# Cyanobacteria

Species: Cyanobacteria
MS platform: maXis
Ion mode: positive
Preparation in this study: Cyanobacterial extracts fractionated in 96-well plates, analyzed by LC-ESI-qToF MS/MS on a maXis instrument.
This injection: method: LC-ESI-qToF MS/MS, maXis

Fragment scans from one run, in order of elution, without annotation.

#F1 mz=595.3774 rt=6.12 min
> {163.1009, 85}
> {165.1637, 76}
> {172.1785, 87}
> {196.1269, 90}
> {218.1181, 87}
> {251.0943, 79}
> {281.1439, 142}
> {298.1425, 76}
> {322.1546, 82}
> {363.1819, 203}
> {383.1884, 106}
> {401.2084, 106}
> {402.2063, 96}
> {409.0557, 81}
> {431.5235, 82}
> {479.2888, 73}
> {509.2742, 105}
> {515.6882, 82}
> {543.5472, 90}
> {576.1983, 81}
> {593.3083, 93}
> {595.3793, 999}

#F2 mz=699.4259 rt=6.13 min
> {164.1435, 55}
> {186.1290, 40}
> {211.1814, 59}
> {220.1654, 71}
> {281.1223, 30}
> {332.2191, 69}
> {345.1755, 50}
> {425.2748, 91}
> {427.1712, 37}
> {427.2920, 999}
> {428.2949, 200}
> {445.3061, 95}
> {459.2442, 36}
> {519.2917, 38}
> {520.2856, 31}
> {540.3399, 49}
> {542.3555, 633}
> {543.3603, 83}
> {555.3953, 38}
> {699.4291, 84}

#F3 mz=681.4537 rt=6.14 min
> {126.0906, 92}
> {163.1102, 40}
> {165.1493, 46}
> {180.1026, 81}
> {180.1367, 153}
> {181.1399, 46}
> {206.1174, 141}
> {207.1183, 42}
> {208.1337, 91}
> {209.1314, 43}
> {211.1785, 66}
> {224.1614, 40}
> {239.1753, 117}
> {405.3137, 123}
> {461.2966, 60}
> {474.3369, 55}
> {647.1726, 63}
> {678.3256, 101}
> {678.4120, 44}
> {679.1908, 70}
> {679.3264, 91}
> {681.4587, 999}

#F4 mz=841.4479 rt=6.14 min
> {156.1011, 102}
> {170.0982, 111}
> {245.1192, 115}
> {246.1205, 104}
> {247.1301, 111}
> {250.1397, 117}
> {266.1195, 130}
> {316.1707, 111}
> {390.2336, 104}
> {410.1111, 126}
> {425.2086, 182}
> {433.6969, 106}
> {596.3385, 128}
> {620.3421, 139}
> {677.2408, 117}
> {759.4402, 106}
> {777.5145, 161}
> {800.4908, 106}
> {838.4349, 471}
> {839.4393, 291}
> {839.7241, 104}
> {841.4519, 999}

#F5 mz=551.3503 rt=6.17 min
> {85.9589, 95}
> {149.1314, 68}
> {182.1248, 79}
> {224.1888, 64}
> {232.9293, 74}
> {267.1468, 89}
> {275.1431, 65}
> {302.1564, 65}
> {355.1262, 73}
> {367.1723, 65}
> {394.8594, 62}
> {395.1284, 82}
> {409.2937, 86}
> {434.9001, 64}
> {437.2192, 88}
> {461.7709, 65}
> {463.7532, 62}
> {467.2571, 70}
> {516.4620, 64}
> {548.7752, 71}
> {549.4526, 73}
> {551.3541, 999}

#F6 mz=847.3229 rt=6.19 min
> {371.1860, 244}
> {372.1943, 172}
> {385.2085, 440}
> {389.1778, 411}
> {417.2176, 375}
> {480.2918, 175}
> {484.2760, 320}
> {626.3475, 186}
> {632.3273, 198}
> {721.4169, 423}
> {722.4190, 323}
> {723.4065, 208}
> {728.3245, 373}
> {742.3319, 359}
> {765.3967, 366}
> {783.3311, 495}
> {785.3214, 901}
> {786.3262, 186}
> {803.3381, 263}
> {844.5084, 189}
> {845.3271, 999}
> {847.3264, 712}

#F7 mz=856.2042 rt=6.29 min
> {193.9941, 217}
> {200.0723, 213}
> {245.1154, 278}
> {352.2145, 221}
> {380.0714, 309}
> {405.2614, 221}
> {439.2311, 560}
> {440.2342, 213}
> {441.2363, 221}
> {551.0660, 263}
> {553.0792, 233}
> {632.3198, 541}
> {716.2183, 248}
> {760.2054, 964}
> {761.2054, 682}
> {762.2065, 686}
> {820.2337, 530}
> {821.2375, 240}
> {852.4359, 503}
> {853.4424, 313}
> {854.4722, 320}
> {856.2142, 999}

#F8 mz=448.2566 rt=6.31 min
> {116.0699, 34}
> {123.0969, 36}
> {166.0298, 54}
> {195.0761, 34}
> {237.1648, 34}
> {289.1093, 36}
> {309.2194, 50}
> {329.1735, 35}
> {332.9106, 37}
> {334.8635, 41}
> {350.1855, 95}
> {361.1978, 87}
> {384.2688, 40}
> {394.1472, 105}
> {401.1494, 34}
> {410.2552, 38}
> {412.2263, 52}
> {416.2956, 64}
> {417.2947, 52}
> {418.2871, 66}
> {429.2201, 39}
> {448.2598, 999}

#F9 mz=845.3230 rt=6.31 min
> {142.0843, 321}
> {207.1408, 345}
> {364.4208, 321}
> {369.2161, 321}
> {417.2308, 424}
> {419.2769, 587}
> {426.7010, 388}
> {433.7063, 369}
> {535.6896, 351}
> {705.7963, 327}
> {712.3095, 381}
> {723.3849, 623}
> {783.3250, 708}
> {784.3356, 357}
> {785.3151, 394}
> {785.3317, 412}
> {801.3350, 375}
> {841.4957, 442}
> {842.4901, 357}
> {842.5209, 551}
> {843.3162, 333}
> {845.3283, 999}

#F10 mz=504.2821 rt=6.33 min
> {92.1218, 25}
> {196.1256, 31}
> {210.1504, 23}
> {227.1528, 25}
> {230.1854, 27}
> {275.1332, 40}
> {289.2409, 24}
> {308.1397, 32}
> {318.2079, 24}
> {350.8709, 26}
> {360.2021, 52}
> {367.0542, 25}
> {387.2674, 27}
> {388.2903, 23}
> {389.2804, 25}
> {397.1765, 24}
> {443.7019, 24}
> {474.2657, 26}
> {481.7675, 25}
> {486.2821, 26}
> {502.7144, 26}
> {504.2870, 999}

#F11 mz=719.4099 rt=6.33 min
> {160.0803, 63}
> {247.1397, 53}
> {262.1064, 56}
> {299.1354, 64}
> {314.1535, 62}
> {360.7177, 53}
> {370.1875, 62}
> {377.1657, 124}
> {378.1672, 79}
> {383.2360, 54}
> {443.2568, 76}
> {445.1578, 56}
> {473.0832, 53}
> {492.2647, 70}
> {533.2797, 121}
> {538.2557, 86}
> {539.2604, 94}
> {557.3323, 56}
> {558.3287, 330}
> {640.6292, 54}
> {717.4187, 220}
> {719.4108, 999}

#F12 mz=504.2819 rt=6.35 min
> {116.0689, 18}
> {174.0298, 12}
> {181.1134, 13}
> {230.1167, 13}
> {244.1262, 12}
> {336.0947, 13}
> {352.7220, 12}
> {358.2305, 12}
> {360.2052, 12}
> {370.2579, 12}
> {388.2716, 16}
> {389.2866, 13}
> {393.9696, 13}
> {398.2516, 11}
> {435.2151, 14}
> {443.7223, 16}
> {454.7405, 12}
> {455.7002, 13}
> {465.0994, 11}
> {502.0312, 12}
> {502.4371, 17}
> {504.2847, 999}

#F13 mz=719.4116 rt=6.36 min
> {157.0002, 132}
> {200.8863, 125}
> {262.1026, 122}
> {263.1990, 88}
> {299.1382, 105}
> {351.2135, 93}
> {372.1929, 124}
> {377.1685, 287}
> {378.1781, 144}
> {443.2671, 136}
> {444.1679, 91}
> {444.2688, 93}
> {531.2888, 94}
> {535.2822, 136}
> {538.2534, 197}
> {545.3170, 129}
> {556.3389, 172}
> {558.3271, 258}
> {610.0667, 91}
> {716.4907, 98}
> {717.4249, 522}
> {719.4139, 999}

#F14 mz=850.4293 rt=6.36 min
> {140.1094, 305}
> {158.1172, 154}
> {164.1013, 95}
> {165.1253, 99}
> {166.0321, 254}
> {172.0036, 203}
> {184.0429, 218}
> {212.0749, 824}
> {213.0726, 104}
> {214.0661, 138}
> {228.1553, 95}
> {270.1705, 144}
> {276.1440, 95}
> {371.1928, 169}
> {371.8777, 102}
> {373.2167, 100}
> {393.1049, 100}
> {405.1725, 97}
> {484.2743, 154}
> {632.3251, 133}
> {729.3136, 100}
> {850.4326, 999}

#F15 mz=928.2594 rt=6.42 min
> {387.1811, 55}
> {424.0890, 81}
> {425.1005, 69}
> {426.0869, 59}
> {431.1789, 72}
> {595.0931, 66}
> {683.2229, 61}
> {685.2166, 81}
> {788.2728, 60}
> {790.2773, 56}
> {832.2662, 722}
> {833.2650, 260}
> {834.2651, 342}
> {835.2713, 249}
> {836.2659, 67}
> {868.2357, 77}
> {870.2440, 98}
> {892.2840, 265}
> {893.2874, 152}
> {894.2816, 137}
> {925.0106, 57}
> {928.2643, 999}

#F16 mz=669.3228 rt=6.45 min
> {135.1129, 77}
> {156.1860, 74}
> {180.0891, 80}
> {270.1184, 67}
> {308.2200, 71}
> {336.1862, 75}
> {377.1548, 68}
> {419.2139, 75}
> {436.7324, 68}
> {445.1577, 77}
> {447.7018, 72}
> {467.4033, 70}
> {593.2941, 68}
> {595.2975, 173}
> {597.3025, 135}
> {609.3007, 89}
> {617.2704, 77}
> {652.6641, 68}
> {666.2078, 92}
> {666.4277, 76}
> {667.2142, 75}
> {669.3259, 999}

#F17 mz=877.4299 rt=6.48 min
> {139.1098, 87}
> {152.0175, 142}
> {198.0612, 89}
> {206.1203, 89}
> {293.1843, 133}
> {299.0304, 84}
> {310.1609, 125}
> {363.8205, 87}
> {395.1741, 89}
> {403.2207, 95}
> {408.2157, 86}
> {422.1146, 138}
> {435.2216, 148}
> {529.2138, 86}
> {838.2885, 168}
> {839.2656, 184}
> {840.2719, 142}
> {847.3153, 99}
> {874.2583, 275}
> {875.2531, 163}
> {875.5664, 105}
> {877.4330, 999}

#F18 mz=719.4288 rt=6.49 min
> {264.1232, 104}
> {299.1363, 26}
> {361.1786, 45}
> {372.1910, 21}
> {374.2021, 68}
> {377.1659, 28}
> {379.1838, 147}
> {380.1844, 45}
> {392.2157, 53}
> {522.2578, 25}
> {523.2595, 31}
> {533.2659, 42}
> {534.2813, 21}
> {535.2872, 220}
> {536.2870, 36}
> {538.2534, 24}
> {540.2688, 190}
> {541.2705, 67}
> {542.2806, 49}
> {717.4208, 78}
> {717.5181, 21}
> {719.4337, 999}

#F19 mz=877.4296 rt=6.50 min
> {106.0671, 58}
> {152.0148, 54}
> {168.9634, 58}
> {215.0080, 63}
> {239.1210, 54}
> {270.1676, 60}
> {310.1671, 90}
> {378.1877, 54}
> {422.1225, 81}
> {422.2310, 55}
> {430.9125, 62}
> {435.2154, 63}
> {438.1979, 57}
> {447.1380, 54}
> {481.2392, 82}
> {482.3138, 65}
> {729.3885, 76}
> {758.3337, 55}
> {840.2768, 91}
> {874.2684, 92}
> {875.2609, 75}
> {877.4357, 999}

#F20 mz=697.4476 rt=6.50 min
> {142.0837, 121}
> {180.1347, 109}
> {196.1323, 160}
> {224.1275, 245}
> {239.1826, 111}
> {310.1590, 111}
> {331.1972, 136}
> {339.1804, 115}
> {368.1571, 109}
> {427.2911, 398}
> {474.3283, 230}
> {475.3443, 180}
> {532.2121, 121}
> {542.3569, 338}
> {617.2065, 131}
> {663.1995, 136}
> {681.4531, 117}
> {693.4390, 139}
> {693.4908, 111}
> {694.4245, 184}
> {695.4380, 123}
> {697.4520, 999}

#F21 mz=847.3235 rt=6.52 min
> {389.1766, 120}
> {390.1794, 28}
> {417.2254, 64}
> {433.7141, 27}
> {583.3126, 28}
> {703.4012, 40}
> {704.4070, 31}
> {721.4142, 233}
> {722.4073, 111}
> {723.3934, 49}
> {765.3998, 104}
> {766.4048, 77}
> {783.3303, 277}
> {784.3263, 155}
> {785.3283, 361}
> {786.3293, 137}
> {787.3337, 43}
> {801.3345, 54}
> {803.3366, 52}
> {804.3380, 36}
> {845.3288, 773}
> {847.3307, 999}

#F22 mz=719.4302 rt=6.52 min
> {236.1280, 37}
> {259.1417, 64}
> {264.1221, 126}
> {265.1238, 36}
> {299.1352, 43}
> {361.1765, 44}
> {374.2074, 57}
> {375.2037, 30}
> {379.1826, 273}
> {380.1862, 39}
> {381.1787, 30}
> {392.2100, 26}
> {494.2599, 32}
> {522.2581, 57}
> {535.2895, 242}
> {536.2910, 71}
> {537.2932, 23}
> {540.2676, 291}
> {541.2695, 56}
> {558.3380, 41}
> {559.3359, 28}
> {719.4340, 999}

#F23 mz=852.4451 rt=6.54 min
> {164.1067, 75}
> {245.1185, 59}
> {342.1697, 98}
> {399.1587, 39}
> {419.2472, 37}
> {484.2760, 42}
> {632.3316, 231}
> {633.3359, 79}
> {634.3428, 44}
> {714.3750, 46}
> {722.4171, 38}
> {724.3989, 45}
> {731.3446, 49}
> {767.3945, 47}
> {786.3279, 129}
> {804.3636, 41}
> {808.0128, 67}
> {848.3297, 149}
> {849.3404, 149}
> {849.4653, 50}
> {850.4390, 280}
> {852.4506, 999}

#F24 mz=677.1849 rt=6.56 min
> {123.1212, 273}
> {126.0928, 415}
> {180.1048, 436}
> {180.1380, 736}
> {193.1627, 273}
> {195.0567, 999}
> {208.1313, 431}
> {223.0539, 415}
> {239.1716, 405}
> {277.1513, 541}
> {350.9086, 315}
> {379.0207, 305}
> {405.3094, 394}
> {406.3203, 458}
> {427.2847, 421}
> {437.1308, 379}
> {475.3350, 273}
> {524.7001, 273}
> {565.7609, 289}
> {633.1561, 294}
> {674.3242, 300}
> {675.1774, 515}

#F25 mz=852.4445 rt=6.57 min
> {156.0987, 82}
> {164.1016, 92}
> {180.0492, 49}
> {213.1560, 55}
> {245.1168, 129}
> {373.2076, 116}
> {632.3334, 127}
> {633.3346, 56}
> {634.3288, 68}
> {694.3630, 52}
> {708.3328, 68}
> {728.3160, 63}
> {730.3242, 66}
> {730.3602, 54}
> {786.3320, 50}
> {787.3279, 59}
> {848.3233, 83}
> {848.4539, 64}
> {849.3317, 93}
> {849.4472, 55}
> {850.4297, 433}
> {852.4494, 999}

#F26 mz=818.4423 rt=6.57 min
> {128.1153, 104}
> {192.1377, 123}
> {196.0416, 187}
> {198.0492, 159}
> {269.1382, 121}
> {290.9326, 106}
> {340.2090, 119}
> {369.1354, 117}
> {386.6685, 117}
> {405.7062, 108}
> {437.1570, 130}
> {499.3867, 104}
> {537.1007, 106}
> {538.1009, 117}
> {567.2515, 150}
> {636.6761, 108}
> {664.3094, 653}
> {665.3227, 287}
> {671.8813, 104}
> {700.2282, 119}
> {816.4473, 220}
> {818.4526, 999}

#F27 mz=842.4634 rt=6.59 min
> {142.0847, 204}
> {229.1512, 103}
> {243.1695, 88}
> {264.1342, 94}
> {292.1311, 304}
> {293.1335, 109}
> {310.1374, 110}
> {389.1780, 98}
> {395.2327, 149}
> {396.2349, 95}
> {417.2213, 122}
> {451.2208, 100}
> {765.3992, 155}
> {783.3229, 291}
> {785.3368, 237}
> {801.3101, 84}
> {804.2327, 95}
> {806.2391, 95}
> {814.4687, 111}
> {815.4745, 123}
> {840.2231, 166}
> {842.4667, 999}

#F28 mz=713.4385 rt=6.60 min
> {243.1695, 220}
> {276.1543, 211}
> {359.1924, 999}
> {374.2078, 293}
> {379.1920, 319}
> {388.1372, 250}
> {401.1247, 237}
> {443.3035, 267}
> {473.2553, 594}
> {474.2769, 241}
> {508.7833, 211}
> {515.2504, 211}
> {535.2794, 306}
> {538.2639, 237}
> {558.3285, 211}
> {586.3528, 521}
> {587.3350, 280}
> {600.3596, 529}
> {601.3659, 241}
> {611.8282, 211}
> {621.2869, 215}
> {709.4628, 228}

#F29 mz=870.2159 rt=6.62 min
> {385.2167, 47}
> {386.2082, 65}
> {387.2104, 39}
> {403.1290, 44}
> {404.1305, 48}
> {441.7180, 50}
> {730.2260, 39}
> {732.2385, 63}
> {774.2230, 473}
> {775.2236, 122}
> {776.2235, 156}
> {777.2276, 62}
> {778.2154, 37}
> {794.2523, 43}
> {814.1984, 47}
> {834.2409, 133}
> {835.2444, 72}
> {865.4540, 221}
> {866.4550, 999}
> {867.4579, 463}
> {868.4592, 124}
> {870.2192, 435}

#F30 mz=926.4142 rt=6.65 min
> {410.1559, 57}
> {436.2103, 999}
> {437.2139, 325}
> {438.2162, 61}
> {442.2320, 98}
> {449.2254, 67}
> {454.2202, 655}
> {455.2265, 252}
> {514.2513, 148}
> {532.2679, 79}
> {616.2960, 63}
> {784.3593, 142}
> {864.4440, 510}
> {865.4507, 106}
> {880.4208, 504}
> {881.4232, 208}
> {882.4318, 120}
> {886.4409, 93}
> {922.0065, 307}
> {923.0207, 159}
> {924.0165, 89}
> {926.4148, 408}

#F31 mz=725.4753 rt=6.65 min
> {105.0730, 38}
> {141.8648, 42}
> {406.1425, 36}
> {414.2607, 35}
> {440.6999, 40}
> {458.2954, 45}
> {471.2834, 48}
> {472.2980, 41}
> {527.3606, 64}
> {528.3488, 50}
> {529.3276, 54}
> {530.3527, 64}
> {557.3622, 103}
> {559.3642, 51}
> {597.4093, 42}
> {599.3774, 71}
> {693.4518, 83}
> {694.4929, 39}
> {708.4985, 62}
> {721.4410, 53}
> {722.4750, 55}
> {725.4792, 999}

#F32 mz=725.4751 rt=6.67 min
> {99.0478, 36}
> {206.1218, 28}
> {248.1543, 29}
> {335.3692, 30}
> {413.2515, 55}
> {469.3544, 32}
> {470.2991, 30}
> {471.2993, 47}
> {497.3370, 33}
> {499.3192, 39}
> {527.3477, 35}
> {529.3270, 118}
> {541.3738, 43}
> {557.3697, 91}
> {558.3724, 54}
> {597.3975, 36}
> {599.3846, 37}
> {615.3976, 46}
> {630.8383, 31}
> {674.7472, 42}
> {693.4477, 46}
> {725.4775, 999}

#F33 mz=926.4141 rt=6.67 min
> {436.2112, 999}
> {437.2103, 262}
> {440.2008, 105}
> {441.2161, 98}
> {442.2328, 96}
> {454.2206, 853}
> {455.2221, 152}
> {456.2256, 100}
> {458.2298, 89}
> {514.2614, 221}
> {532.2627, 153}
> {784.3588, 106}
> {785.3436, 109}
> {785.3802, 98}
> {864.4473, 816}
> {865.4481, 94}
> {880.4139, 394}
> {881.4171, 177}
> {886.4277, 128}
> {922.0104, 266}
> {923.0114, 153}
> {926.4193, 473}

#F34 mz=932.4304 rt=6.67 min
> {442.2294, 125}
> {443.2346, 39}
> {864.4490, 999}
> {865.4529, 431}
> {865.5736, 31}
> {866.4492, 140}
> {867.4523, 55}
> {886.4318, 71}
> {887.4377, 42}
> {930.2762, 30}

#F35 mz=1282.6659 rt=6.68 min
> {440.7114, 999}
> {441.2118, 390}
> {441.7148, 226}
> {442.2144, 56}
> {442.7081, 41}
> {448.6959, 37}
> {449.6924, 31}
> {861.4432, 337}
> {861.9445, 371}
> {862.4467, 203}
> {862.9460, 112}
> {865.4479, 50}

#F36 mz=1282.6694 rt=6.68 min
> {440.7108, 999}
> {441.2128, 413}
> {441.7123, 138}
> {442.2145, 38}
> {442.7111, 35}
> {861.4438, 306}
> {861.9450, 368}
> {862.4487, 175}
> {862.9481, 125}
> {863.4392, 68}
> {864.4457, 36}

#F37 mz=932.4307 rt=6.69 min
> {436.2201, 75}
> {437.2163, 32}
> {438.2173, 43}
> {440.7161, 44}
> {442.2251, 87}
> {443.2330, 41}
> {458.2074, 53}
> {742.3430, 34}
> {864.4483, 999}
> {865.4537, 561}
> {865.5963, 30}
> {866.4542, 211}
> {867.4567, 48}
> {882.4220, 49}
> {886.4308, 110}
> {887.4236, 66}
> {888.4069, 34}
> {928.2622, 33}
> {930.2577, 31}

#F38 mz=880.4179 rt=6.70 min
> {121.0648, 84}
> {145.8394, 84}
> {199.0936, 84}
> {265.1465, 81}
> {283.2002, 89}
> {308.1501, 137}
> {328.1986, 88}
> {336.1862, 149}
> {441.2108, 83}
> {448.2049, 89}
> {454.2241, 106}
> {464.6792, 81}
> {465.7094, 79}
> {500.3117, 81}
> {514.2795, 81}
> {515.2639, 109}
> {597.3724, 81}
> {759.3130, 112}
> {760.3074, 83}
> {877.4537, 91}
> {878.4421, 88}
> {880.4262, 999}

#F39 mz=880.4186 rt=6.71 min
> {130.0985, 78}
> {131.0879, 114}
> {134.0992, 114}
> {140.0664, 86}
> {180.0571, 92}
> {189.1121, 82}
> {335.0121, 88}
> {389.9783, 102}
> {402.1855, 102}
> {440.7229, 127}
> {561.1962, 118}
> {631.0734, 80}
> {734.4418, 98}
> {744.3238, 82}
> {756.3777, 80}
> {758.3083, 229}
> {760.3229, 82}
> {768.3463, 90}
> {840.8264, 80}
> {877.4361, 296}
> {878.5197, 102}
> {880.4221, 999}

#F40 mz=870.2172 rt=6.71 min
> {385.2103, 65}
> {386.2122, 42}
> {449.1961, 57}
> {499.2922, 69}
> {774.2198, 122}
> {775.2235, 64}
> {776.2205, 59}
> {865.4534, 251}
> {866.4573, 999}
> {867.4603, 506}
> {868.4628, 121}
> {870.2208, 114}

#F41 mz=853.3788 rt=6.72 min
> {158.1046, 108}
> {184.0431, 93}
> {190.8788, 104}
> {356.0455, 97}
> {429.1910, 113}
> {432.7342, 106}
> {433.7246, 140}
> {440.7110, 999}
> {441.2133, 917}
> {441.7122, 301}
> {442.2081, 173}
> {442.7062, 100}
> {445.2206, 180}
> {572.3027, 104}
> {632.3364, 132}
> {787.3323, 153}
> {838.4818, 242}
> {850.2422, 123}
> {850.3321, 145}
> {850.4381, 352}
> {851.2503, 378}
> {851.4316, 145}

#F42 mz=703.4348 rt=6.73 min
> {123.0754, 22}
> {127.0771, 22}
> {138.0529, 26}
> {145.0867, 22}
> {167.1075, 25}
> {199.1329, 31}
> {220.1664, 41}
> {292.2407, 23}
> {332.2173, 23}
> {383.2866, 26}
> {423.3028, 23}
> {427.2931, 249}
> {428.2966, 83}
> {445.2987, 41}
> {446.3089, 28}
> {487.7574, 22}
> {511.3360, 23}
> {542.3574, 147}
> {543.3564, 71}
> {545.3140, 34}
> {546.3196, 31}
> {703.4406, 999}

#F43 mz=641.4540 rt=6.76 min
> {104.0656, 51}
> {165.1253, 53}
> {207.1030, 44}
> {220.1511, 48}
> {232.1066, 48}
> {243.1446, 44}
> {262.9440, 51}
> {307.8984, 44}
> {315.0816, 50}
> {338.2180, 48}
> {353.0847, 49}
> {361.7197, 55}
> {416.7275, 58}
> {423.2248, 57}
> {440.7132, 57}
> {463.2428, 51}
> {484.8429, 51}
> {501.3002, 44}
> {610.0963, 46}
> {638.4150, 48}
> {639.4056, 56}
> {641.4562, 999}

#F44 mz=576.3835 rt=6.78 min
> {252.1932, 45}
> {258.1818, 19}
> {274.9181, 17}
> {306.2037, 74}
> {316.1798, 25}
> {331.0315, 18}
> {348.2177, 34}
> {400.2788, 35}
> {416.3148, 57}
> {417.3027, 27}
> {428.2758, 256}
> {429.2786, 130}
> {434.6634, 18}
> {449.2021, 18}
> {460.3032, 139}
> {461.3004, 54}
> {492.7458, 19}
> {526.7344, 18}
> {544.3598, 128}
> {545.3644, 54}
> {574.4324, 28}
> {576.3872, 999}

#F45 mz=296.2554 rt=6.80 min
> {126.8636, 60}
> {135.0783, 58}
> {139.0135, 65}
> {141.9330, 61}
> {142.0856, 173}
> {153.0973, 64}
> {156.9032, 65}
> {158.9649, 74}
> {159.1098, 66}
> {170.9301, 65}
> {205.1615, 60}
> {206.1963, 69}
> {219.1102, 72}
> {223.1734, 101}
> {229.0755, 92}
> {232.1281, 78}
> {241.1194, 80}
> {257.1539, 117}
> {271.1630, 60}
> {276.9486, 66}
> {284.2237, 98}
> {296.2574, 999}

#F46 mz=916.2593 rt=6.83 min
> {352.1777, 142}
> {421.1436, 583}
> {422.1187, 509}
> {423.1176, 155}
> {424.1196, 173}
> {481.1591, 602}
> {482.1656, 212}
> {722.4203, 169}
> {765.4097, 278}
> {783.3253, 289}
> {785.3280, 348}
> {820.2668, 288}
> {821.2723, 168}
> {822.2626, 221}
> {845.3249, 234}
> {846.3312, 156}
> {847.3279, 333}
> {848.3293, 320}
> {880.2910, 330}
> {881.2856, 188}
> {882.2885, 368}
> {916.2664, 999}

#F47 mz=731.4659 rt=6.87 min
> {140.1092, 12}
> {147.0751, 14}
> {218.1156, 21}
> {250.8488, 12}
> {356.1999, 19}
> {360.2511, 15}
> {453.1088, 13}
> {455.3255, 227}
> {456.3258, 65}
> {457.3365, 24}
> {458.2915, 26}
> {463.2412, 13}
> {473.3289, 33}
> {525.3824, 14}
> {547.3280, 18}
> {570.3872, 148}
> {571.3929, 25}
> {572.3958, 28}
> {573.3476, 14}
> {573.3826, 13}
> {729.4399, 18}
> {731.4724, 999}

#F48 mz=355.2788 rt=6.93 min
> {134.1038, 46}
> {159.1172, 45}
> {161.0587, 38}
> {161.1269, 53}
> {173.0650, 49}
> {175.0132, 38}
> {195.1341, 37}
> {220.9344, 48}
> {236.9988, 39}
> {238.1461, 45}
> {275.1561, 41}
> {288.9192, 47}
> {293.8999, 39}
> {296.1904, 46}
> {301.3679, 53}
> {331.3049, 39}
> {332.8953, 57}
> {338.3792, 38}
> {344.6501, 42}
> {345.6707, 51}
> {353.2045, 43}
> {355.2807, 999}

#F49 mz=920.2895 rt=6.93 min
> {146.0340, 335}
> {156.1005, 329}
> {172.0042, 441}
> {182.0230, 688}
> {200.0362, 335}
> {217.0848, 370}
> {291.0273, 435}
> {303.0633, 329}
> {353.0219, 400}
> {372.0544, 382}
> {408.1467, 329}
> {414.0909, 353}
> {437.0774, 347}
> {481.1638, 388}
> {677.9629, 441}
> {786.3360, 394}
> {862.2743, 411}
> {880.3095, 417}
> {917.2606, 364}
> {917.3041, 511}
> {918.2694, 523}
> {920.2977, 999}

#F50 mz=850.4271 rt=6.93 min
> {371.1642, 65}
> {389.1755, 127}
> {440.7120, 140}
> {441.2118, 117}
> {441.7090, 79}
> {704.4026, 78}
> {721.4099, 201}
> {722.4153, 103}
> {723.4039, 103}
> {765.3964, 84}
> {766.4045, 58}
> {767.3992, 56}
> {784.3300, 182}
> {785.3277, 790}
> {786.3314, 491}
> {787.3314, 97}
> {803.3285, 129}
> {804.3391, 90}
> {846.3333, 153}
> {847.3270, 999}
> {848.3311, 666}
> {850.4314, 190}

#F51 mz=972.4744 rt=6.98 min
> {181.1565, 164}
> {269.0315, 113}
> {359.1631, 103}
> {377.1688, 128}
> {378.1732, 125}
> {379.1809, 110}
> {409.1993, 174}
> {551.1777, 113}
> {622.2610, 135}
> {703.3356, 418}
> {704.3377, 210}
> {705.3427, 112}
> {708.3625, 118}
> {722.3524, 162}
> {735.3662, 296}
> {736.3696, 230}
> {737.3721, 117}
> {753.3745, 409}
> {754.3723, 279}
> {755.3763, 279}
> {756.3538, 117}
> {972.4805, 999}

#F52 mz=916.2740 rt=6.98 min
> {158.1133, 370}
> {171.0652, 390}
> {246.0334, 363}
> {311.0850, 376}
> {340.1061, 404}
> {397.0060, 390}
> {421.3185, 383}
> {481.1737, 383}
> {505.7234, 588}
> {506.2334, 486}
> {765.4025, 739}
> {783.3301, 500}
> {785.3217, 999}
> {786.2992, 370}
> {845.3392, 513}
> {846.3348, 869}
> {847.2222, 370}
> {847.3270, 630}
> {847.4249, 376}
> {848.3428, 595}
> {878.3183, 363}
> {914.2812, 534}

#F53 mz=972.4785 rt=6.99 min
> {359.1672, 63}
> {360.1679, 45}
> {377.1728, 43}
> {440.7103, 41}
> {537.2178, 38}
> {583.2138, 65}
> {621.2631, 114}
> {622.2632, 57}
> {657.2975, 45}
> {658.3003, 44}
> {703.3352, 99}
> {704.3409, 45}
> {705.3457, 46}
> {707.3828, 53}
> {721.3390, 55}
> {735.3619, 111}
> {736.3592, 60}
> {753.3773, 187}
> {754.3790, 81}
> {755.3701, 78}
> {756.3795, 46}
> {972.4886, 999}

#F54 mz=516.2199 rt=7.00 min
> {207.1007, 42}
> {226.9542, 38}
> {248.0578, 40}
> {281.8895, 38}
> {362.2711, 69}
> {371.1270, 47}
> {384.2499, 71}
> {398.2484, 126}
> {399.2492, 70}
> {400.2366, 71}
> {420.2305, 67}
> {421.2318, 42}
> {438.0153, 43}
> {444.2704, 42}
> {468.1620, 40}
> {480.2468, 999}
> {481.2503, 254}
> {482.2459, 303}
> {483.2589, 40}
> {489.7342, 45}
> {501.3195, 40}
> {516.2229, 276}

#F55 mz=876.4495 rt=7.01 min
> {130.0716, 108}
> {141.0982, 101}
> {169.1215, 119}
> {242.9312, 104}
> {281.1915, 146}
> {367.0625, 119}
> {385.2098, 174}
> {452.1228, 106}
> {481.2661, 112}
> {493.3039, 104}
> {520.2240, 115}
> {559.3038, 119}
> {603.3066, 128}
> {676.2642, 117}
> {690.7134, 123}
> {761.4028, 146}
> {775.2153, 143}
> {777.2282, 128}
> {777.7221, 119}
> {852.4511, 152}
> {874.5021, 128}
> {876.4551, 999}

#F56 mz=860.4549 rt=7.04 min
> {166.0427, 202}
> {385.2103, 579}
> {386.2045, 143}
> {389.1614, 147}
> {407.1569, 140}
> {498.2967, 430}
> {499.2954, 415}
> {591.2587, 143}
> {611.2715, 149}
> {646.3463, 307}
> {708.3403, 476}
> {709.3364, 206}
> {726.3552, 173}
> {727.3444, 138}
> {742.3455, 184}
> {746.4012, 136}
> {751.3747, 239}
> {789.4180, 156}
> {856.4968, 198}
> {857.4894, 239}
> {858.5079, 261}
> {860.4589, 999}

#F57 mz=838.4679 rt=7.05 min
> {116.0684, 366}
> {142.0875, 385}
> {156.1017, 473}
> {195.1012, 322}
> {226.9542, 560}
> {229.1543, 526}
> {239.1321, 356}
> {245.1324, 331}
> {292.1315, 673}
> {293.1383, 536}
> {316.1821, 366}
> {331.1427, 341}
> {359.1359, 999}
> {395.2291, 682}
> {397.1534, 351}
> {423.2271, 560}
> {439.1470, 453}
> {441.1549, 307}
> {458.2170, 356}
> {806.2521, 424}
> {814.4769, 526}
> {838.4753, 634}

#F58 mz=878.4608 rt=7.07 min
> {138.0524, 11}
> {220.1340, 9}
> {263.1019, 9}
> {385.2096, 71}
> {386.2193, 10}
> {424.2830, 9}
> {494.2937, 12}
> {512.3085, 36}
> {553.2570, 11}
> {631.3085, 9}
> {632.3232, 9}
> {636.2927, 9}
> {660.3621, 19}
> {661.3475, 12}
> {699.3449, 19}
> {741.3723, 23}
> {756.3568, 32}
> {757.3492, 17}
> {788.2363, 16}
> {876.4554, 105}
> {876.5706, 9}
> {878.4681, 999}

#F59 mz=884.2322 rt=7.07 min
> {121.0628, 64}
> {212.0796, 79}
> {300.1571, 71}
> {386.2140, 115}
> {447.7154, 70}
> {633.2114, 68}
> {758.3647, 70}
> {788.2404, 288}
> {789.2469, 113}
> {790.2440, 128}
> {791.2443, 81}
> {824.2180, 91}
> {826.2349, 80}
> {844.8961, 70}
> {848.2775, 103}
> {849.2620, 80}
> {851.2715, 72}
> {879.4724, 246}
> {880.4747, 999}
> {881.4766, 424}
> {882.4692, 125}
> {884.2359, 376}

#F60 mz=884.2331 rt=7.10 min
> {169.1057, 44}
> {285.1295, 42}
> {385.2181, 85}
> {386.2051, 45}
> {387.2177, 60}
> {417.2549, 40}
> {480.1046, 42}
> {513.3015, 51}
> {657.4271, 46}
> {753.3847, 42}
> {759.3616, 55}
> {788.2466, 76}
> {790.2329, 46}
> {790.2946, 50}
> {791.2442, 52}
> {849.2617, 51}
> {878.4511, 51}
> {879.4582, 306}
> {880.4709, 999}
> {881.4714, 428}
> {882.4820, 128}
> {884.2398, 63}
